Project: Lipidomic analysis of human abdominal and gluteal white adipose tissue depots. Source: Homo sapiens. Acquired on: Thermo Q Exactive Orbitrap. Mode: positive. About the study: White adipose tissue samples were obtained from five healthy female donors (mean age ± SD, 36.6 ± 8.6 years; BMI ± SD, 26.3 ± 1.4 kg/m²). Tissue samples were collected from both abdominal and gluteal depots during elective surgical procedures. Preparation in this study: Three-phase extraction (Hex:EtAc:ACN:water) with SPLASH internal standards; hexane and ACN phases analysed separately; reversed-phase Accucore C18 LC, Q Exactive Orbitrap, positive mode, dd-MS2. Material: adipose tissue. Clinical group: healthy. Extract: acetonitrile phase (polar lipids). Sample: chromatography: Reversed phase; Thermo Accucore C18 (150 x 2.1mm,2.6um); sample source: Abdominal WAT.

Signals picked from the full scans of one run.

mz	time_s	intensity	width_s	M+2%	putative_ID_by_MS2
627.5357	563	3.3e6	13	10
887.5656	563	2.8e6	13	17
832.5861	563	2.5e6	16	-	PC 40:7, C48H82NO8P [M+H]+
931.5291	563	1.6e6	13	17
544.4582	565	9.9e6	13	7	C31H58O6 [M+NH4]+
572.4893	565	4.1e6	13	7
828.5522	565	7.2e5	13	-
355.2845	565	6.8e5	21	-	C21H39O4+
806.5704	568	1.0e7	16	-	PC 38:6, C46H80NO8P [M+H]+
549.4135	568	7.8e6	16	7	C31H58O6 [M+Na]+
565.3875	568	2.3e6	16	8	C31H58KO6+
569.3823	568	1.1e6	13	-
547.4004	568	9.8e5	13	-
762.5292	570	3.1e6	13	-	C40H77NO10P+
700.2354	570	2.2e6	13	47
790.5759	570	1.2e6	16	-	PC O-38:7, C46H80NO7P [M+H]+
764.5606	573	5.1e6	16	-
812.5448	576	2.7e6	14	13
838.5603	576	8.8e5	14	-
536.1667	579	6.9e6	14	31
764.5235	584	9.5e5	11	-	C43H75NO8P+
808.5852	587	2.5e7	19	-
706.5386	587	1.9e7	13	10	PC 30:0, C38H76NO8P [M+H]+
788.5436	587	1.5e7	13	12	C42H79NO10P+
830.5669	587	4.0e6	13	-
740.5594	587	3.2e6	22	-	PC O-34:4, C42H78NO7P [M+H]+
728.5201	587	3.0e6	13	11
810.5271	587	2.8e6	13	-	C42H78NNaO10P+
832.5080	587	8.7e5	13	-
729.5695	587	6.6e5	19	-
703.5756	589	1.4e8	13	11
782.5698	589	1.3e8	16	-
732.5543	589	6.8e7	16	11
725.5573	589	2.8e7	11	10
804.5514	589	2.0e7	13	-
738.6473	589	1.6e7	13	11
754.5361	589	1.0e7	16	-
760.6291	589	3.2e6	11	10
872.5388	589	2.0e6	13	-
793.5447	589	2.0e6	13	11
765.0547	589	1.3e6	11	-
820.5251	589	1.2e6	11	109
767.5781	589	1.1e6	19	-
834.6011	589	1.0e6	24	20	PC 40:6, C48H84NO8P [M+H]+
737.6411	589	8.7e5	13	-
748.5282	589	8.7e5	16	11	C43H75NO7P+
770.5104	589	7.3e5	13	-	C43H74NNaO7P+
740.0462	589	7.0e5	11	-
779.5434	589	6.8e5	11	-
726.0589	589	6.1e5	11	-
805.0532	589	5.8e5	11	-
742.5338	589	5.5e5	11	-
722.5126	592	2.7e6	11	-	C41H73NO7P+
729.5924	598	3.0e6	16	12	SM 36:2;O2, C41H81N2O6P [M+H]+
816.5911	598	6.8e5	16	-
536.5043	598	6.7e5	13	-
784.5846	600	9.2e7	13	13
806.5666	600	1.3e7	16	-
790.5752	600	4.2e6	13	-	PC O-38:7, C46H80NO7P [M+H]+
874.5546	600	1.4e6	13	16
822.5431	600	6.5e5	11	-
728.5636	600	6.1e5	27	-	C41H78NO7P [M+H]+
812.5556	600	5.6e5	11	-
758.5705	603	3.9e8	16	12	C42H81NO8P+
780.5514	603	5.7e7	13	-	C42H80NO8P [M+Na]+
848.5390	603	6.8e6	13	15
781.0528	603	3.9e6	13	11
796.5249	603	3.5e6	13	14	C42H80KNO8P+
865.5293	603	1.8e6	13	9
766.5378	603	1.7e6	16	-	C43H77NO8P+
769.5612	603	1.6e6	11	-
794.0608	603	1.5e6	11	-
916.5275	603	1.1e6	16	-
753.0549	603	9.8e5	11	-
838.5097	603	7.5e5	16	49
740.5242	606	5.9e6	13	-	C41H75NO8P+
814.5591	606	2.3e6	16	16
758.6282	606	1.3e6	16	-
698.5119	606	6.5e5	13	-	C39H73NO7P+
690.5079	606	5.8e5	13	-
762.5052	608	7.5e5	13	-
999.2905	611	3.9e6	11	52
998.2893	611	3.9e6	11	-
717.5910	611	9.7e5	16	-	SM 35:1;O2, C40H81N2O6P [M+H]+
818.6054	611	6.1e5	32	-
810.5995	619	4.3e6	19	14
742.5393	619	2.1e6	24	-	C39H78NNaO8P+
774.5439	619	8.8e5	13	-	C45H77NO7P+
792.5903	622	1.2e7	16	-	C46H83NO7P+
716.5237	622	5.2e6	11	13	C39H74NO8P [M+H]+
748.5292	622	3.6e6	11	-
814.5719	622	1.8e6	16	-
738.5061	622	7.1e5	11	-
770.5107	622	5.6e5	11	-
753.6147	625	1.3e8	16	12
766.5747	625	4.6e7	16	-	C44H81NO7P+
775.5953	625	1.7e7	14	11
752.6087	625	8.1e6	16	-
788.5565	625	7.0e6	14	-
705.5915	625	6.4e6	16	12
843.5831	625	2.1e6	14	12
727.5729	625	9.9e5	14	-	C39H81N2O6P [M+Na]+
509.5048	625	6.8e5	14	-	C32H65N2O2+
690.5440	627	2.4e6	16	-	PC O-30:1, C38H76NO7P [M+H]+
774.5900	627	1.5e6	16	-
716.5597	630	7.8e6	19	-	PC O-32:2, C40H78NO7P [M+H]+
746.5710	630	6.8e6	16	11
738.5421	630	1.0e6	16	-
840.5751	630	7.2e5	16	31
425.4108	630	6.2e5	14	-
720.5548	633	4.3e6	16	12	PC 31:0, C39H78NO8P [M+H]+
796.5846	633	2.0e6	14	27	C45H83NO8P+
490.4263	633	1.8e6	16	-	alpha-TOCHOPHERYL ACETATE, C31H52O3 [M+NH4]+
518.4575	633	6.3e5	16	-
794.6054	635	8.1e6	16	12	PC O-38:5, C46H84NO7P [M+H]+
717.5919	635	2.2e6	16	-	C40H81N2O6P [M+H]+
766.5400	635	1.7e6	11	-
816.5858	635	9.5e5	16	-
780.6333	635	5.6e5	19	23
768.5901	641	2.5e7	21	-	C44H82NO7P [M+H]+
774.2531	641	1.6e6	13	57
742.5755	644	9.7e7	19	-
764.5555	644	1.0e7	16	-	C42H80NO7P [M+Na]+
750.5440	644	9.7e6	16	-	C43H77NO7P+
577.4447	644	1.7e6	19	-
772.5274	644	1.2e6	19	-
711.5671	644	9.7e5	13	-
832.5442	644	6.8e5	19	-
663.4550	646	1.5e8	13	11	Tris(2,4-di-tert-butylphenyl)phosphate, C42H63O4P [M+H]+
680.4813	646	9.4e7	13	12
724.5288	646	3.0e7	13	-	C41H75NO7P+
723.5106	646	4.5e6	13	-
746.5108	646	3.2e6	13	-
726.4632	646	2.2e6	13	16
572.4893	646	2.1e6	16	9	TG 30:0, C33H62O6 [M+NH4]+
718.5733	646	2.0e6	22	12	PC O-32:1, C40H80NO7P [M+H]+
768.4949	646	1.4e6	13	15
736.5446	646	1.1e6	13	-
722.5291	646	9.6e5	13	-
692.5596	646	6.1e5	19	-
607.3926	646	5.8e5	11	-
708.5124	649	6.2e7	13	12
685.4363	649	4.8e7	13	11
790.5600	649	1.9e7	13	9
701.4104	649	1.4e7	13	15
694.4967	649	5.7e6	16	12
772.5849	649	5.4e6	16	-	C43H83NO8P+
812.5420	649	3.3e6	13	14
780.5904	649	1.3e6	35	-	C45H82NO7P [M+H]+
834.5237	649	1.1e6	16	25
674.5128	649	1.1e6	13	-
663.3960	649	9.3e5	13	-
721.5079	649	7.3e5	13	-
680.4200	649	5.5e5	13	-
753.5432	649	5.4e5	13	-
610.1853	651	1.7e7	13	39
834.6014	651	4.1e6	13	-	PC 40:6, C48H84NO8P [M+H]+
770.6052	654	1.2e7	19	9
726.5437	660	6.2e6	16	12	C41H76NO7P [M+H]+
748.5253	660	1.0e6	16	-
744.5905	662	2.4e7	16	11
700.5285	662	2.3e7	14	10	C39H75NO7P+
722.5101	662	3.5e6	14	-	C39H74NNaO7P+
756.5912	665	2.8e6	16	-	C43H83NO7P+
738.5442	668	1.4e6	13	-	C42H77NO7P+
1073.3091	670	3.2e6	11	59
1072.3085	670	2.9e6	11	-
783.0688	670	2.8e6	13	10
760.5294	670	2.3e6	13	-
867.5452	670	1.3e6	16	16
792.5541	670	1.1e6	11	-
771.5750	670	9.6e5	13	-
795.5733	670	9.1e5	16	-
918.5417	670	8.8e5	16	-
730.5751	670	7.7e5	19	-
760.5862	673	3.1e8	16	12	C42H82NO8P [M+H]+
782.5672	673	4.6e7	16	-	C42H82NNaO8P+
850.5547	673	5.9e6	16	12
798.5408	673	2.2e6	16	18
807.5751	673	1.5e6	13	-
900.5713	673	9.7e5	16	-
840.5255	673	7.8e5	16	43
810.6010	676	6.1e7	16	16	PC 38:4, C46H84NO8P [M+H]+
734.5710	676	4.8e7	19	11
832.5829	676	8.7e6	16	-
532.4405	676	5.7e6	13	-
756.5530	676	5.7e6	19	-
836.6164	676	2.4e6	19	16
515.4136	676	2.2e6	13	-
560.4717	676	1.8e6	16	-
772.5234	676	7.2e5	13	22
770.0614	676	6.1e5	13	-
537.3957	678	9.7e6	16	4
750.5450	678	3.0e6	13	-
553.3699	678	1.6e6	13	-
760.6439	678	9.1e5	19	-
560.5022	681	1.5e6	13	-
538.5203	681	1.5e6	13	-
520.5096	681	6.6e5	11	-	Cer 34:1;O2, C34H67NO3 [M+H-H2O]+
731.6078	684	1.2e7	16	11	SM 36:1;O2, C41H83N2O6P [M+H]+
